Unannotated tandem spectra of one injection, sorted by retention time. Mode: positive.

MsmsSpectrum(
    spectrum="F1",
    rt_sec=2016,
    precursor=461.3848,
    m_z=np.array([311.2989, 446.3972, 443.3904, 445.3946, 459.2551, 312.3218, 406.3803, 428.3517, 326.2586, 420.3087, 429.3389, 459.3613, 328.2588, 284.1629, 309.1474, 371.3354, 331.1969, 411.3337, 415.2818, 458.3083, 357.8838, 439.8457, 444.9199, 111.0994, 336.2718, 442.9128, 292.6852, 320.1312, 273.1162, 452.4521, 283.2844, 428.8765, 127.8629, 437.3159]),
    ab=np.array([9999, 9157, 7683, 6736, 5157, 5052, 4842, 4526, 4315, 4105, 4000, 4000, 3894, 3789, 3473, 3473, 3368, 3263, 2947, 2842, 2316, 2316, 1895, 1789, 1789, 1684, 1474, 1368, 1053, 1053, 947, 947, 842, 842])
)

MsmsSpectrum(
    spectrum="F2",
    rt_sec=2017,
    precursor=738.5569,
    m_z=np.array([407.2948, 287.1949, 309.2780, 486.3469, 556.3989, 312.3299, 310.2906, 284.7178, 291.2157, 350.2625, 465.3376, 285.7194, 257.2010, 349.2404, 285.2396, 723.5763, 101.0439, 428.3333, 735.5889, 357.3203, 292.2259, 343.3394, 412.2604, 451.5027, 331.2618, 477.2916, 136.1176, 305.2343, 97.0529, 284.2872, 370.3852, 487.3179, 523.4572, 543.3668, 514.3671, 424.3263]),
    ab=np.array([9999, 8217, 6093, 5820, 5820, 5341, 5273, 4726, 4658, 4314, 4177, 3972, 3835, 3835, 3767, 3767, 3698, 3425, 3425, 3357, 3288, 3288, 3288, 3288, 3220, 3220, 3152, 3081, 3012, 3012, 2944, 2944, 2944, 2944, 2876, 2807])
)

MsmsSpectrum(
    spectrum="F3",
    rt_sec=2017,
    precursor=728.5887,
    m_z=np.array([711.5341, 311.2888, 315.2861, 287.2529, 726.6179, 712.5740, 479.3809, 725.6254, 421.3576, 657.5336, 336.7787, 421.2730, 323.2144, 548.3788, 503.7469, 276.7143, 341.3332, 330.3107, 345.2961, 403.3366, 711.7662, 312.2920, 327.1568, 391.3368, 520.4830, 299.2907, 433.2179, 305.2573, 328.1667, 349.2674, 456.3099, 316.2409, 441.1888, 457.3085, 515.3560, 722.4029]),
    ab=np.array([9999, 8793, 6663, 5739, 5321, 4581, 4397, 4350, 3703, 3054, 2823, 2823, 2731, 2731, 2454, 2315, 2221, 2083, 2083, 2083, 2037, 1990, 1990, 1990, 1990, 1944, 1944, 1852, 1758, 1758, 1758, 1712, 1712, 1712, 1712, 1712])
)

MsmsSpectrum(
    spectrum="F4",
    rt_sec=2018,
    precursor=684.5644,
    m_z=np.array([684.5618, 301.2714, 302.2840, 667.5524, 359.3091, 668.5488, 682.6588, 417.3454, 377.3087, 303.2727, 313.3098, 310.1860, 367.2550, 381.2576, 598.4536, 271.2402, 330.2941, 133.0892, 291.2053, 101.0552, 281.0281, 271.1568, 299.2701, 360.3088, 636.3450, 369.2905, 109.0946, 331.2989, 294.1206, 581.3890, 283.2546, 425.3316, 475.3802, 297.2925, 371.1193, 644.4821]),
    ab=np.array([9999, 6742, 1798, 1634, 1457, 1172, 1117, 981, 940, 831, 817, 763, 722, 709, 709, 695, 695, 627, 613, 599, 599, 586, 586, 572, 572, 558, 545, 545, 531, 531, 518, 518, 504, 490, 490, 490])
)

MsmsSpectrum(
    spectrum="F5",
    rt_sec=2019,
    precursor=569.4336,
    m_z=np.array([371.2365, 553.4227, 99.0646, 550.4386, 311.2879, 569.4265, 551.4424, 312.2937, 552.4267, 107.0832, 566.5616, 331.2587, 327.2737, 290.2191, 361.2587, 357.1918, 422.3188, 283.1649, 296.1506, 329.3146, 392.2547, 355.3344, 491.5370, 299.2122, 372.2129, 444.2258, 567.4729, 163.0657, 442.3080, 522.4368, 407.2957, 439.2879, 440.1960, 409.2492, 567.7141, 157.1025]),
    ab=np.array([9999, 7973, 3471, 3093, 2510, 2510, 2474, 2199, 2199, 1993, 1821, 1719, 1615, 1581, 1546, 1443, 1443, 1409, 1409, 1374, 1374, 1340, 1306, 1272, 1237, 1237, 1237, 1203, 1203, 1203, 1168, 1168, 1134, 1100, 1065, 1031])
)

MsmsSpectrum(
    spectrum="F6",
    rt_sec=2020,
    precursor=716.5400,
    m_z=np.array([349.2684, 482.3742, 716.5378, 714.5929, 465.3309, 308.2399, 507.3539, 466.3485, 447.3028, 407.3000, 467.3387, 697.5235, 402.2195, 487.3390, 684.4518, 580.4375, 307.2080, 344.2604, 558.4450, 265.1884, 598.4401, 656.5093, 309.1926, 321.2628, 287.2056, 102.1140, 313.1944, 354.2599, 117.0745, 331.1891, 484.3822, 545.3627, 713.4645, 411.3340, 541.4185, 662.4128]),
    ab=np.array([9999, 9433, 7904, 5888, 5405, 5161, 4677, 4516, 4436, 4274, 4274, 4113, 3872, 3547, 3547, 3466, 3386, 3386, 3386, 3305, 3305, 3305, 3225, 3225, 3064, 2983, 2983, 2983, 2903, 2822, 2822, 2822, 2822, 2741, 2741, 2741])
)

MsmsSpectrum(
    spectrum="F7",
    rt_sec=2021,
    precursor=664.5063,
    m_z=np.array([465.3258, 407.3033, 349.2680, 347.2517, 482.3692, 311.2946, 367.2619, 283.2580, 292.2389, 656.4538, 661.4700, 662.4699, 496.3687, 499.9428, 289.2119, 487.3189, 324.7108, 279.7979, 320.2388, 429.2964, 339.3230, 387.2545, 261.2016, 291.2201, 377.2101, 155.1323, 635.4857, 95.0879, 464.3377, 299.7246, 540.4180, 298.2731, 447.3322, 541.4256, 405.2985, 543.3723]),
    ab=np.array([9999, 9467, 8935, 6201, 6064, 5800, 5732, 5400, 5268, 5131, 4865, 4665, 4533, 4467, 4333, 4199, 3867, 3733, 3667, 3601, 3466, 3332, 3266, 3266, 3266, 3200, 3132, 3066, 3066, 2932, 2932, 2800, 2800, 2800, 2734, 2666])
)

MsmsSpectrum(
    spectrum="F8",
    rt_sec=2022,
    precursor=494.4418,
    m_z=np.array([285.2697, 477.4012, 492.4394, 343.3206, 478.4196, 286.2885, 283.1725, 420.3675, 308.2798, 344.4196, 289.1481, 479.3788, 91.0683, 401.4195, 365.2983, 281.2265, 353.0956, 415.3039, 315.2482, 344.3737, 386.6743, 442.3378, 254.1256, 364.2851, 265.1512, 296.3590, 334.1924, 438.4265, 462.3166, 483.1906, 398.4871, 344.1528, 423.0238, 491.7914, 285.0613, 344.8203]),
    ab=np.array([9999, 8440, 7661, 6526, 5532, 4752, 3900, 3263, 2907, 2836, 2766, 2695, 2552, 2552, 2482, 2411, 2411, 2340, 2269, 2199, 2199, 2127, 2056, 2056, 1915, 1915, 1915, 1773, 1773, 1560, 1418, 1347, 1347, 1276, 992, 922])
)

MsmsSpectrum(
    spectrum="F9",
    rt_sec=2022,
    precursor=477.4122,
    m_z=np.array([311.2875, 312.3184, 475.3730, 313.2859, 267.8916, 395.2845, 295.2220, 291.2253, 351.2136, 285.1793, 349.2904, 366.2076, 353.1762, 462.2971, 446.3792, 365.2028, 474.3865, 461.7227, 351.9497, 357.3345, 311.0618, 345.8881, 315.1545, 375.9709]),
    ab=np.array([9999, 5322, 3452, 2949, 2878, 2805, 2590, 2517, 2517, 2374, 2230, 2014, 1942, 1942, 1870, 1798, 1511, 1367, 1295, 1151, 1079, 1079, 935, 576])
)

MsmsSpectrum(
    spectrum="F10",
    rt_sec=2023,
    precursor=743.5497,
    m_z=np.array([743.5470, 741.5135, 115.0671, 311.3148, 290.7216, 729.5441, 563.3752, 407.2895, 309.2864, 319.7462, 109.1334, 312.3151, 369.3824, 345.2550, 350.2479, 299.7463, 541.4135, 607.4251, 358.3206, 357.3399, 619.4400, 364.8905, 446.4122, 547.3307, 273.2028, 279.1921, 315.1785, 358.0890, 427.4004, 455.2723, 316.7144, 341.3550, 580.4298, 581.2033, 259.1296, 398.2381]),
    ab=np.array([9999, 9595, 9297, 9192, 8788, 7882, 6666, 6063, 5759, 5759, 5356, 5151, 5151, 5052, 4950, 4850, 4850, 4850, 4648, 4444, 4444, 4344, 4344, 4242, 4143, 3941, 3941, 3941, 3941, 3941, 3839, 3839, 3839, 3839, 3739, 3739])
)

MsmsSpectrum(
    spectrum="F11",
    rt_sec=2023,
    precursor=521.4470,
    m_z=np.array([519.4721, 283.2642, 519.3279, 309.2805, 283.3538, 336.2549, 518.4829, 105.0680, 507.4237, 370.3483, 308.2743, 106.0857, 362.2070, 422.3437, 268.2815, 271.3107, 371.3027, 298.3555, 447.2838, 297.2968, 316.1717, 381.3591, 340.2024, 466.4659, 484.3138, 313.2571, 347.3570, 463.4650, 478.4467, 486.7618, 519.9187, 439.1097, 478.0308, 492.3815, 307.2348, 366.3463]),
    ab=np.array([9999, 8318, 7921, 7822, 7524, 7425, 7131, 5347, 5248, 4751, 4652, 4259, 4159, 4060, 3961, 3762, 3762, 3663, 3663, 3565, 3565, 3565, 3168, 3168, 2970, 2872, 2872, 2773, 2773, 2674, 2475, 2376, 2376, 2376, 2179, 2179])
)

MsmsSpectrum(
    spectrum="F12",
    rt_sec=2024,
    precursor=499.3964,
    m_z=np.array([499.3943, 101.0707, 497.4034, 400.2858, 425.3303, 496.4681, 272.1559, 295.2117, 291.2380, 358.2390, 455.2291, 484.3777, 348.1554, 289.2942, 275.7329, 283.1709, 480.4377, 259.1535, 319.2108, 277.0149, 421.3575, 384.2787, 456.2806, 495.9787, 361.3032, 438.3928, 467.3360, 302.2068, 485.2293, 315.1982, 359.2430, 464.4328, 315.8249, 372.2137, 437.9023]),
    ab=np.array([9999, 648, 627, 514, 514, 493, 473, 421, 411, 411, 391, 370, 360, 349, 339, 329, 329, 278, 278, 267, 267, 257, 257, 257, 247, 247, 247, 236, 164, 123, 103, 92, 82, 82, 82])
)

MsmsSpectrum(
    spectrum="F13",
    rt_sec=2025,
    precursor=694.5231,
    m_z=np.array([692.5130, 310.2662, 679.5737, 311.2883, 407.3326, 389.2711, 329.2456, 283.2540, 309.2530, 308.2385, 464.4251, 485.4653, 523.4252, 109.0996, 284.7139, 365.2998, 466.7163, 621.4113, 691.4857, 433.1630, 547.3732, 601.3906, 320.3009, 101.0618, 348.3223, 438.3046, 487.3739, 678.4813, 305.2447, 423.3282, 95.0797, 294.1261, 522.3662, 560.3838, 626.7941, 291.2155]),
    ab=np.array([9999, 7738, 7304, 5737, 5131, 5043, 4694, 4433, 3999, 3652, 3652, 3652, 3564, 3479, 3479, 3391, 3391, 3391, 3391, 3303, 3217, 3217, 3130, 3044, 3044, 3044, 3044, 3044, 2956, 2956, 2868, 2868, 2868, 2868, 2868, 2783])
)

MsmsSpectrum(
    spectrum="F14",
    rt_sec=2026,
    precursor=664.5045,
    m_z=np.array([283.2673, 347.2703, 541.4050, 292.2144, 540.4287, 498.3603, 407.2875, 349.2623, 482.3730, 311.3058, 428.1657, 117.0811, 289.2506, 480.3905, 348.2677, 616.4224, 661.4734, 662.6069, 506.8486, 558.4413, 411.1513, 621.4014, 271.1501, 327.8185, 426.3294, 101.0770, 415.4194, 366.2856, 368.2779, 590.4343, 654.4973, 296.1808, 380.3530, 422.3166, 523.3764, 173.1506]),
    ab=np.array([9999, 9521, 7934, 7856, 7538, 7460, 6825, 6030, 5795, 5634, 5317, 5161, 5161, 4919, 4841, 4760, 4760, 4682, 4443, 4126, 3967, 3967, 3808, 3808, 3730, 3650, 3650, 3571, 3571, 3571, 3571, 3491, 3491, 3491, 3491, 3413])
)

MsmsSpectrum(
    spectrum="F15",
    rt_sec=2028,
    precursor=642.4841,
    m_z=np.array([315.2965, 319.2547, 640.5281, 623.5073, 459.2516, 285.2781, 301.1620, 291.2189, 117.0889, 333.2870, 411.3573, 422.3201, 261.2281, 320.2619, 407.3341, 273.7020, 286.2816, 343.3018, 373.3318, 382.2262, 479.3430, 627.4867, 279.1936, 327.3268, 371.2207, 450.2276, 327.1942, 318.1691, 377.3195, 390.3332, 540.4219, 558.3763, 399.2610, 131.0759, 294.2141, 330.3229]),
    ab=np.array([9999, 6362, 6108, 5307, 4836, 3891, 2727, 2181, 2073, 2036, 1782, 1782, 1637, 1637, 1600, 1564, 1527, 1527, 1527, 1527, 1490, 1418, 1382, 1382, 1382, 1382, 1345, 1308, 1308, 1308, 1308, 1308, 1273, 1236, 1200, 1200])
)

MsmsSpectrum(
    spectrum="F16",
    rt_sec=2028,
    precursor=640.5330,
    m_z=np.array([315.2880, 623.5241, 638.5511, 277.2415, 316.2831, 333.2900, 621.5020, 325.3152, 373.3466, 431.3903, 449.3710, 425.3705, 513.7382, 634.6119, 441.3020, 313.3184, 257.2398, 283.2491, 334.2964, 302.1033, 343.3727, 367.2292, 552.5430, 610.3802, 299.2593, 353.2423, 368.3079, 461.2760, 310.1909, 391.1871, 556.3994, 293.1741, 327.2037, 347.3279, 625.4567, 627.4601]),
    ab=np.array([9999, 7715, 4081, 3998, 3877, 3103, 2735, 2653, 2530, 2367, 2327, 2285, 2245, 2082, 1959, 1918, 1878, 1878, 1878, 1836, 1836, 1836, 1836, 1836, 1754, 1754, 1714, 1714, 1673, 1673, 1673, 1633, 1633, 1633, 1633, 1633])
)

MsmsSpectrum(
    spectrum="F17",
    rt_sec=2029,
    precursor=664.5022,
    m_z=np.array([407.3009, 521.4016, 347.2675, 283.2620, 596.4623, 311.2952, 496.3974, 483.3617, 662.6196, 331.2351, 424.3466, 482.4008, 389.3102, 405.3111, 601.4595, 291.2126, 662.4370, 269.7234, 115.0715, 409.3349, 505.3566, 540.3778, 243.9891, 498.4079, 309.2123, 350.2585, 447.2984, 133.0938, 625.4188, 371.2491, 630.4747, 297.3006, 117.0787, 429.2687, 547.3532, 627.4550]),
    ab=np.array([9999, 9567, 7634, 6932, 6491, 6404, 6055, 5881, 5789, 5265, 5265, 5265, 4825, 4825, 4738, 4563, 4476, 4389, 4301, 4301, 4301, 4212, 4035, 4035, 3948, 3948, 3861, 3686, 3686, 3597, 3510, 3422, 3335, 3335, 3335, 3335])
)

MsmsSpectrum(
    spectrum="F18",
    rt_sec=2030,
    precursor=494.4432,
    m_z=np.array([343.3175, 285.2823, 494.4380, 477.3957, 283.1708, 401.3574, 287.2584, 492.4635, 344.3328, 492.3426, 450.4134, 283.2575, 478.4099, 102.1258, 392.7452, 339.2741, 453.2120, 130.0739, 294.2132, 476.3768, 286.2879, 402.3466, 487.8400, 345.3289, 362.3265, 364.2738, 281.1905, 441.4212, 301.1562, 349.1245, 268.1774, 268.2535, 361.3226, 382.2582, 480.3839, 445.4594]),
    ab=np.array([9999, 5312, 3532, 3032, 2907, 2156, 2030, 1980, 1780, 1780, 1578, 1504, 1378, 1304, 1304, 1078, 1078, 1028, 1028, 1028, 1003, 1003, 1003, 977, 977, 977, 927, 927, 902, 902, 852, 827, 827, 802, 802, 752])
)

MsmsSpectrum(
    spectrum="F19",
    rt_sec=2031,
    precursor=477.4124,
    m_z=np.array([475.3972, 284.2506, 309.2669, 283.2436, 364.1883, 475.5150, 298.2817, 332.2253, 392.1340, 291.2514, 337.1635, 376.3322, 418.3287, 427.3962, 434.4036, 434.2903, 333.3782, 474.3422, 280.1136, 378.3037, 382.3336, 283.3285, 297.2786, 395.2595, 338.6974, 415.3565, 361.2756, 475.1396, 344.2650, 103.0305, 474.7288]),
    ab=np.array([9999, 6030, 5497, 4885, 3740, 3130, 2976, 2976, 2976, 2900, 2824, 2824, 2671, 2671, 2671, 2595, 2519, 2519, 2442, 2442, 2367, 2290, 2137, 1755, 1603, 1603, 1450, 1374, 916, 840, 534])
)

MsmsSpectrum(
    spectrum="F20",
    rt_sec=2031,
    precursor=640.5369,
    m_z=np.array([623.5037, 315.2827, 624.5314, 373.3347, 638.5523, 621.4777, 331.2506, 411.2671, 637.6682, 117.0493, 349.2845, 338.3307, 623.7604, 111.1219, 307.2032, 627.4504, 273.2179, 410.2343, 107.0859, 286.2751, 333.3195, 335.2533, 390.1964, 317.2168, 337.2165, 468.3842, 412.2820, 416.3209, 447.3360, 97.0561, 295.2928, 455.2300, 502.3522, 625.4434, 330.3041, 311.3066]),
    ab=np.array([9999, 8564, 3391, 3247, 2788, 2126, 2012, 2012, 1609, 1437, 1437, 1407, 1379, 1350, 1293, 1293, 1265, 1235, 1207, 1207, 1207, 1207, 1178, 1149, 1149, 1149, 1092, 1063, 1063, 1034, 1034, 1034, 1034, 1034, 1006, 948])
)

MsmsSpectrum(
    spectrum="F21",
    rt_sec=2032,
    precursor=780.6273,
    m_z=np.array([780.6224, 255.2369, 256.2352, 369.2437, 327.2270, 351.2398, 353.9452, 330.2143, 400.3995, 337.3191, 559.2026, 341.3394, 520.3465, 283.2865, 427.4083, 455.8882, 656.5161, 460.4090, 344.7902, 652.6203, 415.3477, 331.1774, 370.3718, 734.3929, 481.3629, 557.4220, 217.9128, 289.2062, 601.4590, 725.6067, 723.6098, 389.2498, 527.4073, 684.4473, 661.4848, 778.6336]),
    ab=np.array([9999, 1423, 1194, 779, 725, 698, 590, 577, 577, 564, 537, 523, 523, 510, 510, 510, 496, 470, 456, 443, 416, 403, 403, 403, 389, 389, 376, 363, 363, 363, 349, 322, 309, 295, 282, 255])
)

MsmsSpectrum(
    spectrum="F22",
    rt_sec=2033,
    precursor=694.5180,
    m_z=np.array([349.2625, 291.2164, 407.3020, 541.3863, 117.0978, 273.1776, 309.2697, 680.6619, 523.3745, 679.5236, 524.3675, 311.2780, 425.2961, 465.3512, 371.2486, 367.2575, 563.3677, 261.7182, 545.3367, 271.2870, 371.3419, 598.4557, 299.7335, 306.2423, 327.7599, 482.3778, 576.4193, 97.0588, 293.2441, 692.1687, 275.2187, 307.2568, 115.0676, 691.6024]),
    ab=np.array([9999, 8290, 5580, 5541, 4751, 4126, 3750, 3750, 3083, 3083, 2959, 2707, 2583, 2583, 2541, 2458, 2375, 2291, 2291, 2208, 2167, 2125, 1999, 1999, 1916, 1875, 1875, 1792, 1792, 1792, 1750, 1750, 1708, 1708])
)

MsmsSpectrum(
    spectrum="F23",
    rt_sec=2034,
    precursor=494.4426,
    m_z=np.array([285.2787, 492.4214, 343.3102, 401.3472, 402.3586, 283.1616, 477.4009, 299.2864, 111.1188, 463.2963, 281.1231, 91.0521, 100.0615, 147.1064, 310.3057, 344.3910, 143.1115, 439.2849, 479.3540, 311.1504, 286.2592, 333.3027, 354.2177, 431.3610, 478.4798, 297.3537, 295.2225, 492.2272, 326.3469, 336.7957, 378.3253, 277.1534, 315.0794, 345.1085, 285.1846, 364.1490]),
    ab=np.array([9999, 9184, 7887, 7550, 5713, 4964, 4623, 3605, 3332, 2925, 2856, 2788, 2788, 2788, 2719, 2584, 2449, 2449, 2312, 2243, 2177, 2177, 2177, 2108, 2108, 2039, 1972, 1904, 1836, 1836, 1836, 1700, 1632, 1632, 1564, 1564])
)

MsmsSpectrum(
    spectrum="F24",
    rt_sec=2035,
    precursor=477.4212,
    m_z=np.array([283.2694, 477.4184, 475.4017, 127.1397, 310.2712, 463.3788, 474.4363, 390.3156, 298.2314, 305.1970, 285.2027, 399.3578, 143.0771, 367.3161, 280.1021, 415.3728, 362.2989, 438.3439, 444.9633, 458.3561, 107.0884, 334.2184, 405.0205, 438.4304, 459.2583, 283.7528, 434.3565, 292.1849, 267.1774, 284.0942, 475.7490, 443.3643, 447.2798, 461.4606, 281.8113, 274.0298]),
    ab=np.array([9999, 5796, 5159, 2393, 2339, 2233, 2126, 1967, 1861, 1861, 1808, 1649, 1542, 1542, 1436, 1436, 1382, 1276, 1276, 1276, 1223, 1223, 1223, 1170, 1170, 1063, 1010, 904, 851, 851, 851, 745, 745, 745, 691, 638])
)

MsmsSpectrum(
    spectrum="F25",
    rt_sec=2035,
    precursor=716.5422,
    m_z=np.array([407.3168, 465.3367, 716.5500, 442.3086, 291.2005, 349.2483, 714.5562, 503.2945, 523.3915, 115.0788, 331.1807, 408.2867, 295.2035, 383.3164, 265.1970, 482.3577, 408.4030, 424.3067, 399.3782, 540.3799, 609.5456, 369.3772, 679.5394, 386.7826, 95.0849, 350.2645, 367.2382, 273.2121, 341.3120, 367.3751, 272.1841, 373.7684, 585.5888, 283.2359, 545.4218, 635.4923]),
    ab=np.array([9999, 8359, 7685, 7118, 6215, 6044, 5649, 3842, 3672, 3559, 3503, 3503, 3447, 3388, 3332, 3276, 3220, 3108, 3051, 2993, 2993, 2937, 2881, 2824, 2768, 2712, 2712, 2597, 2597, 2597, 2485, 2485, 2429, 2317, 2317, 2317])
)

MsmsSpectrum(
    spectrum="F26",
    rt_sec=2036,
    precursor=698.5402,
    m_z=np.array([698.5328, 311.2830, 309.2748, 117.0818, 696.6022, 390.2642, 680.6495, 487.3044, 503.3227, 603.4084, 415.2784, 367.2743, 313.3052, 300.2380, 264.1541, 371.2297, 681.6206, 291.2219, 273.1871, 683.5159, 526.4848, 129.0411, 121.0920, 349.2454, 621.3855, 291.7123, 311.1851, 264.2584, 316.2139, 345.3031, 619.4098, 288.0427, 678.5111, 341.3358, 662.6393, 681.5377]),
    ab=np.array([9999, 2101, 1997, 1881, 1141, 1089, 1025, 1012, 998, 804, 791, 778, 765, 726, 687, 687, 674, 649, 622, 622, 610, 597, 584, 584, 584, 571, 571, 558, 558, 558, 558, 545, 545, 532, 532, 532])
)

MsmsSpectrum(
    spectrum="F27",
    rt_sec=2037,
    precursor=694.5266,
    m_z=np.array([407.3066, 540.4048, 465.3446, 349.2580, 309.2808, 117.0830, 311.3103, 524.3685, 291.2075, 270.6985, 389.2540, 523.3916, 307.2634, 692.4909, 367.2901, 292.2097, 466.3272, 272.1743, 424.3079, 396.2928, 692.6783, 483.3727, 499.3781, 677.5826, 672.5048, 425.3064, 369.3737, 505.3293, 305.2451, 430.2924, 484.1960, 488.3369, 500.3716, 541.3871, 121.0537, 482.3838]),
    ab=np.array([9999, 6415, 6274, 5600, 4751, 4538, 4006, 3545, 3156, 2907, 2837, 2800, 2553, 2553, 2517, 2269, 2198, 2092, 2021, 1986, 1950, 1880, 1880, 1880, 1809, 1737, 1701, 1701, 1666, 1666, 1666, 1631, 1631, 1631, 1595, 1595])
)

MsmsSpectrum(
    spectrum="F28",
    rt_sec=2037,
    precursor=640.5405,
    m_z=np.array([315.2864, 373.3223, 623.5084, 285.2814, 624.5300, 316.2820, 638.5694, 637.5631, 286.2762, 371.2265, 621.4885, 349.2626, 337.2188, 257.2338, 311.2912, 391.3653, 459.2843, 414.4618, 109.1275, 100.0690, 103.0694, 177.0854, 301.2561, 321.1222, 369.3197, 374.1035, 287.7038, 292.1180, 496.3818, 268.2122, 300.2926, 329.3004, 505.3716, 596.4313, 442.2923, 524.1911]),
    ab=np.array([9999, 4833, 4216, 2717, 2701, 2000, 1950, 1466, 1367, 1317, 1317, 1250, 1216, 1184, 1134, 1017, 1017, 867, 850, 783, 783, 783, 750, 750, 733, 733, 717, 717, 684, 667, 667, 667, 667, 667, 650, 650])
)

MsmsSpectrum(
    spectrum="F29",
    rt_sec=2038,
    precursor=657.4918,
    m_z=np.array([101.0540, 641.4954, 349.2541, 459.2801, 640.5004, 460.3177, 639.5093, 408.2900, 523.4442, 102.0594, 582.4302, 598.5063, 465.8436, 449.2863, 466.3538, 654.4767, 655.6535, 294.2152, 579.3637, 277.7343, 291.7086, 540.3707, 116.0520, 275.1841, 333.2267, 309.3003, 553.3352, 334.2327, 581.4162, 633.4662, 313.2743, 358.3170, 420.3091, 450.2688, 643.5051, 411.2719]),
    ab=np.array([9999, 1743, 1710, 1553, 1136, 1057, 1012, 900, 889, 731, 686, 675, 607, 574, 551, 540, 540, 529, 529, 518, 518, 506, 495, 495, 495, 484, 484, 472, 472, 472, 461, 439, 439, 439, 439, 428])
)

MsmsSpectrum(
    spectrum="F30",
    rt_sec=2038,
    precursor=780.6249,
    m_z=np.array([780.6224, 255.2045, 369.3495, 343.2861, 341.3457, 95.0788, 532.3342, 729.5315, 345.2299, 691.5001, 314.7530, 319.1623, 357.2788, 277.1270, 256.2432, 295.1439, 420.8504, 625.3782, 632.5153, 720.3905, 722.5334, 425.3255, 541.3967, 748.5742, 230.0130, 360.2918, 390.2603, 435.3939, 571.4417, 644.3985, 259.2319, 746.6115, 764.4905, 446.1383, 523.3677, 372.2500]),
    ab=np.array([9999, 1853, 1802, 1548, 1523, 1218, 1193, 1193, 1142, 1117, 1091, 1091, 1091, 990, 939, 939, 939, 939, 939, 939, 914, 837, 837, 837, 812, 812, 812, 812, 812, 762, 710, 710, 710, 685, 685, 660])
)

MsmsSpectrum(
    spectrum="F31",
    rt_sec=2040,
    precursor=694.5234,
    m_z=np.array([349.2619, 117.0884, 407.3055, 291.2087, 465.3334, 429.2885, 115.0780, 309.2718, 408.2768, 523.4367, 311.2783, 367.2833, 482.3718, 483.3350, 387.2562, 118.0992, 390.2651, 350.2601, 300.2947, 691.7713, 656.4968, 262.2065, 540.3986, 447.3185, 310.2297, 678.5020, 621.3771, 318.1863, 674.5247, 371.3695, 466.3452, 563.3975, 353.2406, 102.1187]),
    ab=np.array([9999, 9691, 6484, 5502, 4372, 3486, 3364, 3364, 3027, 2812, 2477, 2477, 2477, 2416, 2324, 2110, 2110, 2048, 2018, 2018, 1957, 1926, 1926, 1865, 1835, 1835, 1774, 1712, 1712, 1682, 1651, 1651, 1590, 1529])
)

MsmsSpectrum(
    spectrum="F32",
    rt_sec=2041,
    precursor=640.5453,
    m_z=np.array([315.2876, 640.5358, 623.5053, 285.2733, 624.5051, 316.2897, 373.3281, 431.3723, 286.2701, 391.3435, 638.5884, 331.2369, 339.3372, 637.4376, 117.0818, 374.3270, 540.3795, 407.3112, 459.2751, 275.2540, 311.2947, 329.3115, 627.5142, 617.6223, 625.4882, 449.3885, 284.2673, 351.1986, 432.3946, 482.3598, 553.2745, 395.3663, 109.0905, 385.3576, 403.2656, 97.0972]),
    ab=np.array([9999, 6279, 4873, 4729, 3254, 3156, 2641, 2065, 1644, 1560, 1344, 1224, 1188, 1080, 1008, 1008, 960, 828, 828, 804, 792, 780, 744, 684, 684, 672, 648, 648, 648, 648, 648, 576, 564, 564, 552, 540])
)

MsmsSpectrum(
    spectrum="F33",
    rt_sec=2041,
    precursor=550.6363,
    m_z=np.array([298.3459, 299.3482, 548.5027, 296.3268, 341.3371]),
    ab=np.array([9999, 2381, 1117, 709, 688])
)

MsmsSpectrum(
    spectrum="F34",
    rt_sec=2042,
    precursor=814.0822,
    m_z=np.array([348.7494, 133.0721, 317.2039, 285.2090, 508.3091, 613.3123, 683.5615, 117.0937, 536.4450, 265.1688, 297.3321, 425.3017, 377.2119, 500.3351, 334.1648, 458.3001, 596.4997, 699.3389, 387.1043, 477.3025, 371.3759, 483.3582, 342.3276, 443.2982, 563.3852, 523.3658, 526.2666, 113.0579, 632.3699, 133.1618, 798.5835, 368.7589, 737.4847, 616.3362]),
    ab=np.array([9999, 8276, 8105, 7411, 7411, 7240, 7070, 6723, 6552, 6376, 6205, 6035, 5346, 5346, 5170, 5170, 5170, 5000, 4655, 4655, 4482, 4482, 4311, 4311, 4311, 4138, 4138, 3964, 3794, 3620, 3620, 3447, 3276, 3103])
)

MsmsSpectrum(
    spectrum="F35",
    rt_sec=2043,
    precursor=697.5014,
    m_z=np.array([349.2542, 291.2175, 407.2950, 117.0926, 311.2837, 465.3483, 350.2494, 680.6394, 679.5797, 678.5525, 367.2804, 292.2116, 661.4848, 679.4708, 621.4180, 309.2624, 307.2716, 337.2531, 425.3148, 341.3361, 598.4351, 393.1992, 488.3173, 695.5668, 272.1954, 466.3429, 263.1946, 447.2715, 273.1830, 299.7209, 448.3405, 681.5495, 273.2516, 494.8384]),
    ab=np.array([9999, 9467, 8276, 7089, 5903, 5859, 5449, 5410, 5082, 3361, 3320, 3237, 3237, 3195, 3032, 2990, 2868, 2868, 2827, 2746, 2705, 2418, 2376, 2376, 2336, 2295, 2254, 2254, 2171, 2090, 2090, 2090, 2049, 1968])
)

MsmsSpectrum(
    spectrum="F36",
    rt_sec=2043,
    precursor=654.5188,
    m_z=np.array([654.5123, 101.0530, 309.2717, 311.3015, 459.2826, 652.6003, 102.1221, 638.5025, 651.5208, 312.2811, 637.4922, 255.0503, 391.2796, 331.2459, 646.4117, 349.2658, 291.2089, 631.3816, 133.0858, 351.2075, 291.7215, 284.7346, 121.1108, 313.2793, 540.4313, 317.3014, 507.4211, 515.2999, 98.0566, 333.2529, 367.2348, 449.2812, 267.1659, 297.2836, 651.6767, 414.3284]),
    ab=np.array([9999, 4196, 4033, 1118, 1055, 967, 879, 854, 842, 767, 729, 716, 678, 653, 653, 628, 603, 603, 590, 590, 578, 565, 553, 553, 553, 540, 540, 540, 528, 528, 528, 528, 465, 465, 452, 440])
)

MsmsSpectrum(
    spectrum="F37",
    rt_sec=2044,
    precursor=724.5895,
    m_z=np.array([311.2920, 724.5844, 312.2914, 369.3709, 341.3466, 297.2734, 721.4811, 709.5739, 458.2625, 595.4689, 685.4114, 112.0728, 277.7185, 465.3625, 299.2463, 722.5743, 339.2937, 689.6887, 313.8210, 508.4456, 581.6191, 688.4943]),
    ab=np.array([9999, 7895, 1593, 727, 693, 632, 589, 519, 502, 502, 485, 476, 467, 467, 433, 433, 424, 424, 416, 416, 416, 407])
)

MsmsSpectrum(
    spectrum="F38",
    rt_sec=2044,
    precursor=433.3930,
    m_z=np.array([283.2661, 95.0792, 118.0675, 284.2566, 398.3063, 387.2289, 431.1697, 192.1911, 318.1373, 347.2750, 296.2375, 393.3390, 279.1008, 334.3048, 365.2995, 390.4161, 416.2831, 299.3545, 408.8711, 292.1119, 321.2296, 179.1464, 282.1102, 234.2048]),
    ab=np.array([9999, 2900, 2485, 2485, 2425, 2367, 2248, 2190, 2190, 2071, 1953, 1953, 1893, 1775, 1775, 1775, 1775, 1420, 710, 651, 651, 532, 473, 414])
)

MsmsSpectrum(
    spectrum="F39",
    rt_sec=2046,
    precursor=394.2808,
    m_z=np.array([394.2778, 126.0333, 99.0233, 97.9974, 127.0474, 128.0592, 376.1988, 377.3048, 100.0249, 310.2037, 374.9090, 352.9072]),
    ab=np.array([9999, 1719, 953, 301, 222, 114, 100, 100, 85, 82, 74, 71])
)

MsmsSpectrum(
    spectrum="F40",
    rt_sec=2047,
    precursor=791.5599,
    m_z=np.array([341.3407, 353.2245, 133.0866, 385.3818, 345.9131, 316.2786, 276.1546, 399.3961, 361.7254, 663.5098, 284.1895, 314.2479, 400.3208, 787.1203, 289.1640, 388.2400, 428.3466, 664.4751, 407.2964, 427.3923, 333.3382, 295.6817, 393.8592, 457.3039, 312.2365, 298.1530, 333.7805, 344.2185, 397.3162, 414.8723, 437.3116, 639.3143, 130.1484, 282.2084, 423.3482, 657.3608]),
    ab=np.array([9999, 9891, 9354, 7311, 6343, 5913, 5591, 5591, 5161, 5161, 4946, 4946, 4731, 4731, 4623, 4623, 4623, 4623, 4516, 4516, 4408, 4301, 4301, 4301, 4193, 4086, 4086, 4086, 4086, 4086, 3978, 3978, 3871, 3871, 3871, 3871])
)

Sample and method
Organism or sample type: Bacillus velezensis
Instrument: micrOTOF-Q II
Preparation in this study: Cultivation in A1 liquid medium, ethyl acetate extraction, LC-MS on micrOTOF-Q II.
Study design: Marine bacterial isolates were grown in A1 liquid medium and extracted with ethyl acetate for molecular networking. The runs cover different isolates plus a medium control.
Material: culture extract
Medium: A1 liquid medium
Extract: ethyl acetate
Data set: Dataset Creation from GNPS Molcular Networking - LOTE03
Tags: Marine, Bacteria
Repository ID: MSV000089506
